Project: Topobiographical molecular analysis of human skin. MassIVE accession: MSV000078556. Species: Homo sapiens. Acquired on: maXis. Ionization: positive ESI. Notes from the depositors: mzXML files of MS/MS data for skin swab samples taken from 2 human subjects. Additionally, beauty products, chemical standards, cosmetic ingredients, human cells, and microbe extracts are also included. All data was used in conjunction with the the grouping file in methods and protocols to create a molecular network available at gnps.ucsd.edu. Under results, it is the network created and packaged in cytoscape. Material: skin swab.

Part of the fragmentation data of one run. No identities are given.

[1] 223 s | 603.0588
133.0850 <365>
177.1098 <233>
303.1364 <257>
525.2828 <371>
589.6874 <251>
591.3408 <263>
594.6943 <233>
595.6960 <640>
596.0344 <233>
597.0059 <556>
597.3502 <999>
597.6823 <371>
598.0139 <251>
598.6598 <257>
598.9980 <568>
599.3416 <359>
601.0343 <455>
601.3707 <329>

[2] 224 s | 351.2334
99.0424 <187>
108.0532 <223>
109.1014 <241>
131.0882 <223>
147.0000 <196>
185.0887 <214>
194.0779 <196>
195.0929 <196>
205.1297 <187>
216.0842 <268>
241.1424 <187>
293.1326 <277>
294.0814 <321>
308.2053 <196>
315.2008 <205>
333.2090 <232>
342.1010 <223>
349.1954 <999>

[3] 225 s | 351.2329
96.0889 <338>
128.0557 <355>
148.0068 <355>
150.0991 <387>
185.1076 <338>
205.1212 <322>
224.0738 <306>
232.0510 <338>
234.1606 <322>
280.2255 <387>
286.1003 <322>
296.1443 <435>
317.2110 <355>
332.2153 <338>
349.1577 <709>
349.1969 <999>

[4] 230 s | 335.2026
111.0434 <442>
128.0670 <442>
138.0248 <500>
143.0686 <423>
147.0409 <384>
150.0612 <711>
151.0995 <461>
169.0112 <404>
181.1179 <461>
181.1553 <423>
223.1789 <615>
269.1122 <404>
288.1148 <404>
313.9419 <404>
317.2124 <384>
319.2269 <384>
333.1653 <769>
333.2024 <999>

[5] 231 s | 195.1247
105.0323 <999>
107.0841 <170>
116.8753 <184>
123.0431 <390>
125.0356 <397>
129.0386 <163>
135.1183 <184>
137.0400 <283>
137.0955 <198>
139.0512 <418>
153.0665 <347>
159.0907 <248>
167.0802 <156>
170.1686 <184>
174.0707 <205>
177.1037 <255>
178.0992 <156>
184.0986 <170>

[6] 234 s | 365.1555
105.0713 <452>
111.0770 <452>
117.0559 <476>
134.0987 <452>
147.1133 <547>
223.1048 <547>
227.1252 <405>
243.0931 <428>
258.2045 <476>
267.1537 <333>
289.0876 <452>
294.0815 <524>
311.1934 <619>
347.2279 <476>
351.2107 <476>
363.1772 <999>
363.2081 <524>

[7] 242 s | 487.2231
99.0443 <77>
146.0348 <87>
147.0819 <87>
155.0300 <84>
159.0450 <80>
167.0680 <90>
172.0957 <94>
177.1107 <84>
187.0711 <90>
194.1554 <90>
261.1073 <114>
311.1090 <84>
319.2730 <87>
325.1441 <999>
326.1450 <147>
432.2073 <80>
447.1663 <100>
469.1473 <80>

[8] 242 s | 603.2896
95.0840 <98>
123.0811 <94>
175.0924 <98>
179.1435 <102>
182.1548 <171>
197.1337 <128>
261.1093 <235>
271.1708 <132>
279.9527 <107>
339.0629 <111>
365.1357 <999>
366.1395 <376>
383.1004 <102>
397.2454 <98>
403.0678 <98>
506.9750 <137>
532.6425 <107>
596.8635 <98>

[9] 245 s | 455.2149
125.0567 <285>
155.1020 <314>
170.1299 <285>
189.0879 <285>
221.1020 <385>
235.1325 <328>
247.1349 <300>
261.1099 <999>
267.1527 <314>
269.1386 <314>
271.1515 <328>
296.2439 <314>
315.1094 <328>
335.1856 <457>
414.5082 <385>
435.2803 <357>
453.1595 <300>
453.2079 <756>

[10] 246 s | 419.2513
111.0854 <66>
125.0933 <60>
157.0861 <57>
189.1086 <63>
213.1122 <432>
214.1179 <69>
227.1282 <623>
228.1303 <101>
231.1236 <254>
232.1297 <59>
245.1383 <390>
246.1402 <51>
261.1094 <62>
380.1143 <53>
383.2073 <284>
384.2063 <93>
401.2182 <999>
402.2232 <224>

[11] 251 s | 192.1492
91.0532 <258>
95.0878 <189>
119.0488 <999>
119.0864 <133>
131.0495 <147>
135.1178 <203>
136.0557 <133>
136.1199 <133>
149.9676 <133>
151.0676 <168>
151.9731 <182>
155.0770 <175>
163.0755 <182>
167.9797 <140>
174.0941 <168>
175.1160 <168>
177.0948 <133>

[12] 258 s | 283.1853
91.0564 <72>
93.0670 <75>
95.0821 <75>
101.0569 <79>
103.0715 <86>
107.0491 <999>
108.0530 <129>
109.0562 <72>
117.0710 <83>
117.0925 <72>
133.0666 <108>
135.1183 <72>
153.1225 <93>
189.1260 <248>
197.0948 <97>
207.0536 <90>
258.9303 <75>
280.2657 <79>

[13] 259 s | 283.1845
105.0346 <58>
107.0488 <999>
108.0533 <75>
122.0644 <58>
123.0791 <55>
133.0648 <88>
135.1160 <55>
139.0358 <58>
147.0794 <157>
148.0844 <58>
164.1514 <61>
176.1148 <58>
189.1257 <348>
190.1291 <58>
213.0875 <61>
228.0617 <63>
265.2258 <58>
267.1006 <61>

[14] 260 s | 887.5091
267.1188 <44>
415.2263 <41>
437.2444 <40>
455.2260 <999>
456.2268 <291>
457.2263 <109>

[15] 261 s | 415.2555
107.0841 <238>
122.0336 <200>
156.0716 <200>
167.1093 <219>
171.1000 <685>
185.1159 <200>
189.1096 <485>
211.1314 <209>
227.1293 <999>
228.1217 <228>
261.1060 <305>
321.2088 <200>
322.6821 <247>
325.2084 <200>
373.3264 <219>
380.2110 <209>
381.2351 <219>
397.2212 <419>

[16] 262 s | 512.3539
133.0853 <71>
182.1521 <78>
183.0682 <375>
199.1290 <124>
201.0771 <171>
219.0898 <223>
237.1007 <478>
327.1826 <655>
345.1927 <406>
347.2018 <74>
363.2036 <999>
364.2071 <171>
371.1895 <78>
397.2295 <74>
423.2887 <84>
459.2956 <93>
489.3049 <267>
508.3278 <84>

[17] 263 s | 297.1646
107.0489 <999>
108.0510 <252>
113.9618 <45>
118.0409 <53>
128.1502 <45>
133.0645 <177>
139.0051 <45>
143.9998 <47>
156.1136 <47>
159.1238 <49>
219.1106 <45>
227.1795 <49>
257.2457 <275>
258.2491 <90>
259.0740 <65>
276.0872 <49>
276.2580 <90>
285.0922 <49>

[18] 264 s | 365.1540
123.0834 <588>
130.0478 <647>
149.0925 <559>
154.0045 <647>
197.1394 <559>
202.1113 <676>
223.2176 <764>
229.0776 <617>
237.1028 <676>
255.0832 <617>
291.1974 <559>
307.1836 <588>
309.1555 <617>
311.0952 <588>
324.1551 <559>
363.1810 <999>
363.2068 <970>
363.2462 <735>

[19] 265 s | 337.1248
105.0347 <999>
142.0859 <633>
213.0934 <666>
221.9868 <766>
239.1001 <633>
281.1153 <699>
295.1431 <633>
335.1321 <766>
335.1815 <500>
335.2231 <932>

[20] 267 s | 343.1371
105.0319 <232>
153.0163 <149>
163.0748 <999>
164.0826 <184>
167.1411 <105>
171.0983 <140>
213.0787 <127>
213.1628 <166>
243.1010 <110>
267.1264 <110>
268.1914 <145>
289.1731 <118>
291.1940 <184>
293.2137 <136>
311.2280 <175>
312.0714 <114>
313.0745 <206>
341.2749 <210>

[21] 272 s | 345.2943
163.0738 <122>
226.2167 <999>
227.2204 <207>

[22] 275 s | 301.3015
240.2317 <999>
241.2347 <137>

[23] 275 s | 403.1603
178.0611 <440>
238.0663 <440>
269.0427 <488>
280.0353 <500>
283.0563 <559>
284.0708 <464>
287.0545 <488>
295.0609 <405>
297.0690 <452>
298.0852 <416>
326.0814 <488>
327.0558 <393>
329.0645 <999>
330.0777 <488>
353.0619 <464>
354.0735 <440>
358.0630 <523>
373.0952 <428>

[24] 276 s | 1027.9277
240.2319 <999>
241.2331 <156>
343.2952 <157>
344.3000 <72>
365.2790 <64>
685.5824 <493>
686.5886 <206>
687.5847 <73>
688.6036 <64>

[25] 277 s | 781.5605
95.0510 <96>
104.0568 <96>
240.2346 <313>
241.2330 <156>
255.1721 <96>
261.1038 <88>
262.2086 <140>
270.1439 <96>
307.2670 <140>
344.2838 <96>
365.2755 <999>
366.2078 <100>
366.2772 <193>
500.2737 <116>
534.9808 <108>
651.6157 <104>
763.4512 <92>
779.4133 <92>

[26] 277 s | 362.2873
95.0859 <267>
105.0344 <267>
126.0635 <324>
139.0709 <310>
147.1157 <324>
163.0746 <999>
164.0775 <478>
191.1036 <281>
231.1374 <324>
235.1536 <324>
240.2316 <647>
245.0980 <310>
249.9996 <281>
280.1924 <295>
307.2746 <788>
318.8860 <281>
339.8140 <324>
356.2624 <324>

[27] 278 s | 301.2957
240.2320 <999>
241.2357 <188>

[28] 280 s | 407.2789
97.0639 <234>
124.9654 <214>
138.1043 <275>
139.0487 <438>
149.0925 <245>
163.0376 <285>
167.1863 <265>
184.0354 <224>
191.1422 <214>
213.1252 <326>
217.0850 <234>
309.0262 <224>
334.0117 <214>
370.1945 <214>
388.2466 <326>
401.1942 <245>
404.1409 <296>
405.1477 <999>

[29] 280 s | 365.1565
93.0459 <799>
113.0596 <799>
149.0270 <799>
162.1300 <839>
165.0594 <919>
199.0674 <759>
199.1319 <839>
209.1185 <759>
247.1285 <839>
251.1074 <879>
258.0608 <839>
260.1666 <919>
273.1783 <999>
279.1883 <839>
287.2031 <959>
291.1771 <799>
328.1405 <799>
349.2112 <679>

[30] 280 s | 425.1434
121.0363 <313>
131.0883 <343>
133.0280 <298>
141.0639 <388>
164.1361 <298>
209.1243 <313>
209.1731 <298>
243.1287 <313>
259.1479 <298>
341.8291 <343>
351.8520 <313>
363.2198 <328>
395.0739 <879>
405.2184 <328>
410.0970 <999>
411.0994 <567>
423.2387 <388>
423.2869 <626>

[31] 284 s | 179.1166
89.0415 <533>
105.0708 <511>
115.0597 <422>
117.0718 <999>
118.0453 <466>
118.0765 <444>
123.0451 <777>
124.0495 <577>
128.0153 <577>
129.0205 <444>
139.0170 <511>
139.9609 <489>
151.1435 <533>
161.0941 <888>

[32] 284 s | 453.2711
91.0545 <581>
124.0824 <535>
147.1133 <441>
179.1088 <511>
209.1184 <465>
227.1280 <883>
252.1418 <488>
290.1805 <465>
292.1685 <488>
307.1522 <488>
334.1352 <465>
371.1653 <465>
383.1006 <651>
407.0774 <488>
428.1474 <558>
433.2622 <744>
451.2224 <930>
451.2617 <999>

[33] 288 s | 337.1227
105.0712 <799>
117.9200 <879>
125.0965 <839>
141.0638 <760>
153.0880 <839>
175.1056 <839>
197.1868 <760>
199.1628 <760>
226.9550 <919>
236.2066 <839>
249.0104 <799>
274.1089 <839>
290.2109 <839>
296.1410 <959>
314.0512 <799>
315.9955 <799>
335.1208 <879>
335.1794 <999>

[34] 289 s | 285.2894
103.0755 <387>
125.0965 <387>
135.0420 <897>
183.1463 <408>
187.1773 <387>
211.0578 <387>
215.1967 <408>
243.2433 <449>
267.0776 <449>
267.2466 <408>
283.1505 <408>
285.2891 <999>

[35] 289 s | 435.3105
121.0383 <88>
139.0493 <98>
165.0553 <68>
289.0686 <95>
290.0729 <56>
310.1629 <53>
313.0704 <61>
317.0616 <93>
327.0521 <72>
331.0795 <77>
342.0678 <60>
345.0638 <107>
346.0599 <63>
357.0672 <51>
418.1245 <96>
433.1494 <999>
433.2186 <70>
433.2582 <96>

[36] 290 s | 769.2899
162.0969 <69>
209.1154 <76>
334.2440 <72>
335.2196 <769>
336.2196 <255>
337.1039 <999>
338.1075 <384>
341.2037 <95>
345.2114 <85>
425.0866 <164>
426.0930 <72>
437.2345 <72>
441.1118 <69>
455.1345 <501>
456.1335 <277>
595.4022 <69>
766.4340 <72>
767.3503 <91>

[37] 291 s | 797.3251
143.0875 <72>
183.1085 <76>
205.0869 <79>
245.1368 <94>
275.0576 <72>
313.1813 <79>
363.2165 <130>
365.1338 <999>
366.1409 <112>
399.0939 <112>
455.1303 <281>
456.1360 <137>
483.0634 <79>
519.0519 <72>
629.3762 <83>
663.2325 <79>
704.0873 <94>
794.4617 <76>

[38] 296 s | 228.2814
96.9621 <456>
107.0882 <413>
127.0746 <434>
142.9688 <565>
145.9311 <869>
149.0561 <413>
151.1094 <500>
162.9209 <413>
163.9405 <999>
163.9732 <500>
186.9558 <369>
203.9414 <586>
210.1519 <456>
212.2366 <369>
213.2413 <521>

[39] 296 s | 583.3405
99.0464 <605>
107.0841 <579>
111.0812 <552>
121.0648 <579>
121.0998 <605>
137.0596 <526>
167.0758 <815>
169.0708 <526>
179.1115 <579>
199.1404 <526>
226.9491 <579>
257.0208 <552>
273.1554 <552>
319.1596 <605>
339.2060 <579>
564.2427 <631>
581.3290 <999>
581.3717 <789>

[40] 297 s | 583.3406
98.0615 <787>
133.0877 <787>
199.1236 <938>
257.1435 <726>
267.1525 <726>
333.1984 <666>
338.1559 <666>
363.1175 <696>
371.6611 <666>
375.2534 <908>
397.2168 <817>
479.6966 <757>
531.3453 <757>
543.4248 <666>
545.3081 <666>
548.3254 <787>
567.3230 <787>
581.3021 <999>

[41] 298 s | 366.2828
94.0669 <122>
105.0324 <112>
109.0640 <117>
120.0800 <117>
138.1017 <122>
157.0739 <117>
170.0780 <188>
190.0604 <122>
198.9914 <137>
210.1139 <117>
212.1247 <147>
243.0973 <188>
265.1152 <152>
268.9228 <122>
277.1188 <127>
348.2533 <999>
349.2561 <877>
351.2949 <127>

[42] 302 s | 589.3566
97.0996 <177>
107.0894 <155>
111.0796 <162>
125.0959 <151>
213.1135 <278>
227.1270 <451>
383.2045 <768>
384.2083 <159>
397.2206 <209>
398.2265 <198>
401.2185 <999>
402.2250 <289>
415.2328 <721>
416.2355 <170>
553.3034 <671>
554.3055 <270>
571.3116 <595>
572.3138 <339>

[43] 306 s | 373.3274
137.0967 <77>
193.0047 <85>
197.0639 <81>
227.0628 <85>
254.2480 <999>
255.2495 <256>
285.0419 <77>
313.2054 <97>
314.2213 <77>
327.3197 <77>
334.1678 <93>
354.2014 <77>

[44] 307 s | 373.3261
95.0879 <54>
120.0671 <57>
153.0881 <63>
175.1452 <54>
179.1434 <69>
245.1323 <63>
254.2482 <999>
255.2504 <226>
265.2516 <54>
288.0205 <54>
306.1554 <74>
311.0567 <72>
313.0956 <57>
319.2307 <60>
325.0793 <57>
329.2832 <54>
349.0754 <72>
371.2382 <74>

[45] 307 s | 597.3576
108.0884 <295>
125.0988 <295>
127.0701 <281>
143.0829 <295>
175.1110 <295>
182.0584 <295>
183.0657 <309>
223.1286 <295>
227.1251 <324>
245.0607 <309>
259.1287 <281>
265.1027 <309>
328.2126 <309>
335.2483 <520>
360.2628 <281>
401.1816 <324>
450.9780 <295>
595.3403 <999>

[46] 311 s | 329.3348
149.0561 <60>
268.2638 <999>
269.2664 <232>

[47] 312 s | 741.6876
119.0796 <56>
143.1160 <49>
193.1012 <51>
207.0304 <45>
211.2090 <77>
268.2632 <999>
269.2684 <156>
329.3164 <522>
330.3203 <186>
360.1754 <47>
367.2086 <62>
371.3259 <336>
372.3268 <165>
415.2103 <107>
532.8027 <47>
569.1187 <45>
723.3994 <47>
739.4138 <51>

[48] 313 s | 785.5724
268.2636 <999>
269.2662 <160>
371.3267 <857>
372.3289 <214>

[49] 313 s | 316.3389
105.0339 <152>
106.0835 <161>
125.0929 <214>
137.1349 <196>
149.0582 <999>
150.0636 <196>
153.1272 <214>
186.9759 <178>
231.1039 <187>
279.2274 <125>
280.2328 <134>
281.2681 <187>
298.2452 <169>
314.3228 <606>

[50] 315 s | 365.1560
169.1145 <500>
219.1753 <500>
275.2042 <999>
327.0533 <526>
341.0938 <500>
348.8706 <552>
353.1953 <657>
362.3028 <579>

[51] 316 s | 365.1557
105.0731 <678>
119.0799 <750>
127.1147 <714>
137.0570 <785>
149.0292 <928>
169.0834 <856>
227.0955 <750>
229.9688 <856>
246.1945 <714>
265.1606 <785>
275.1976 <500>
309.1455 <571>
326.1335 <856>
333.1289 <999>
346.2464 <785>
363.1868 <535>
363.2590 <464>
363.3291 <750>

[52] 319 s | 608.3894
131.0746 <92>
155.0127 <73>
229.1377 <84>
243.1534 <95>
244.2334 <92>
270.1765 <81>
311.9934 <77>
327.1956 <81>
337.1241 <95>
365.1350 <999>
366.1368 <184>
401.2473 <99>
409.6526 <81>
468.9709 <88>
545.3542 <110>
571.3449 <176>
602.0527 <107>
606.8086 <77>

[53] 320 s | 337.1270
121.0494 <283>
139.0357 <256>
151.0958 <297>
197.1171 <351>
207.1079 <270>
208.9431 <256>
219.1344 <256>
259.1649 <364>
301.1055 <256>
302.0446 <324>
311.1548 <283>
335.1891 <324>
335.2191 <999>

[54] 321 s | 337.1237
129.1064 <279>
141.1111 <232>
143.1019 <267>
155.1093 <256>
160.0407 <279>
176.0092 <267>
179.1035 <221>
180.0253 <302>
186.1723 <221>
221.9600 <279>
223.2087 <290>
225.1347 <221>
245.0856 <244>
277.2099 <221>
295.1873 <244>
326.1519 <244>
335.2198 <999>

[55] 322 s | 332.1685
105.0333 <353>
107.0384 <41>
125.0988 <49>
133.1048 <60>
149.0587 <999>
150.0642 <125>
240.9789 <41>
245.1354 <41>
269.2624 <56>
277.2201 <45>

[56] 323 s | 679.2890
155.0994 <81>
193.0157 <81>
207.1364 <93>
263.1542 <68>
266.1621 <64>
278.1725 <87>
289.2194 <87>
337.1062 <674>
338.1165 <161>
352.2546 <71>
361.2406 <74>
365.1350 <999>
366.1367 <226>
368.1582 <90>
385.0954 <64>
406.6963 <100>
441.1188 <64>
677.3710 <68>

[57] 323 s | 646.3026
105.0336 <65>
149.0595 <453>
150.0627 <44>
315.1218 <196>
337.1048 <999>

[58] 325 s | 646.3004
105.0337 <71>
149.0595 <426>
150.0633 <45>
315.1222 <154>
332.1500 <46>
337.1051 <999>

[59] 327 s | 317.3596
105.0328 <200>
149.0596 <999>
150.0625 <216>
151.0647 <57>

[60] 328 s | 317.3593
105.0336 <296>
149.0591 <999>
150.0623 <285>
281.2450 <81>
299.2659 <46>

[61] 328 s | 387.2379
107.0491 <115>
135.0811 <159>
147.0817 <150>
149.0948 <80>
172.9392 <77>
173.0951 <230>
191.1064 <999>
201.1494 <124>
227.1266 <100>
237.1487 <386>
238.1481 <136>
282.2793 <106>
306.1250 <82>
323.1228 <97>
341.1260 <189>
359.1375 <77>
369.1962 <77>
371.1876 <174>

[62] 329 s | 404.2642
95.0510 <75>
107.0484 <160>
113.9664 <72>
135.0778 <223>
135.1066 <72>
140.9967 <91>
191.1062 <999>
192.1078 <272>
227.1317 <184>
233.9356 <106>
236.9863 <75>
237.1492 <800>
238.1515 <190>
259.1381 <81>
300.1608 <81>
329.2180 <78>
357.0996 <94>
375.1068 <97>

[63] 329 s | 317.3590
105.0333 <199>
106.0353 <140>
109.1014 <74>
111.1146 <100>
117.9717 <77>
139.1139 <74>
149.0602 <999>
150.0641 <77>
181.1606 <77>
205.0642 <70>
219.2034 <74>
223.0630 <129>
239.2289 <70>
245.2296 <85>
259.1924 <74>
261.2225 <74>
277.1554 <77>
282.2560 <74>

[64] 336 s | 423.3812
97.0659 <43>
121.0429 <43>
122.0709 <45>
133.1015 <43>
146.0735 <47>
183.9977 <41>
195.1097 <41>
293.2163 <43>
311.0147 <52>
320.2955 <999>
321.2979 <275>
335.6708 <43>
384.1717 <49>

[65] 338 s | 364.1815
105.0308 <638>
135.0397 <555>
163.0742 <999>
164.0800 <582>
186.0605 <721>
194.0890 <582>
196.9830 <749>
203.0705 <610>
219.9975 <610>
237.2208 <693>
241.1455 <638>
243.0883 <666>
261.1744 <582>
267.1654 <693>
269.1057 <555>
321.2157 <582>
323.1693 <666>
362.2663 <555>

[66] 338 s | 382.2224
91.0545 <372>
115.0538 <372>
129.0837 <355>
135.0816 <457>
145.0659 <762>
187.0222 <372>
191.1066 <999>
199.0690 <423>
205.1668 <355>
216.1193 <322>
232.1359 <406>
239.1890 <423>
264.1065 <440>
267.1426 <372>
272.1047 <322>
294.1599 <339>
371.2777 <372>
380.2556 <389>

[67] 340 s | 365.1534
167.0989 <204>
204.1430 <275>
209.1156 <194>
213.0497 <224>
285.1730 <224>
296.1411 <306>
313.2626 <224>
323.1357 <265>
353.7153 <194>
363.1559 <999>

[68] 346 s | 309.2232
91.0545 <59>
93.0670 <68>
105.0733 <62>
123.0415 <208>
133.0968 <65>
137.0619 <59>
161.0105 <59>
168.1002 <56>
193.1224 <999>
194.1227 <124>
195.1264 <65>
257.1942 <53>
291.1893 <45>
292.2434 <56>

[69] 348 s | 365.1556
102.0546 <448>
111.1188 <510>
113.0976 <571>
128.0580 <387>
129.0770 <489>
159.1214 <489>
196.0160 <428>
243.0945 <408>
243.1813 <448>
307.0897 <550>
363.1571 <999>
363.2023 <408>

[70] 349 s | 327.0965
97.0639 <317>
135.1146 <270>
152.0643 <603>
154.1921 <428>
162.1377 <333>
168.0547 <571>
169.0682 <317>
199.0591 <349>
226.0963 <301>
233.0366 <444>
233.8932 <365>
253.0488 <381>
263.0899 <317>
280.0994 <301>
285.2815 <999>
303.1480 <301>
303.2934 <317>
325.3088 <301>

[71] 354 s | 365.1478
131.1042 <723>
160.1322 <723>
165.1003 <689>
177.1320 <655>
183.0495 <689>
197.0249 <723>
244.1092 <999>
345.1563 <999>
363.2498 <482>

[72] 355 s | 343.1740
105.0331 <439>
138.0919 <55>
154.0612 <57>
155.0350 <60>
163.0751 <999>
163.9043 <55>
164.0787 <112>
165.0849 <55>
169.1922 <57>
173.1197 <63>
197.1170 <57>
211.1329 <80>
240.2307 <63>
309.2183 <60>
309.2987 <57>
327.0716 <60>
341.1998 <106>
341.2408 <146>

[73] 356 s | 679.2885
121.0994 <82>
197.0557 <88>
201.1740 <78>
209.0552 <71>
215.0859 <71>
223.1493 <78>
257.0685 <71>
335.1951 <163>
337.1047 <999>
337.7245 <82>
338.1105 <275>
339.1148 <122>
341.2017 <105>
349.1608 <78>
365.1365 <816>
366.1364 <391>
397.9830 <78>
435.3173 <75>

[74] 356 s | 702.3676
105.0331 <141>
163.0755 <264>
164.0789 <61>
343.1533 <188>
365.1361 <999>
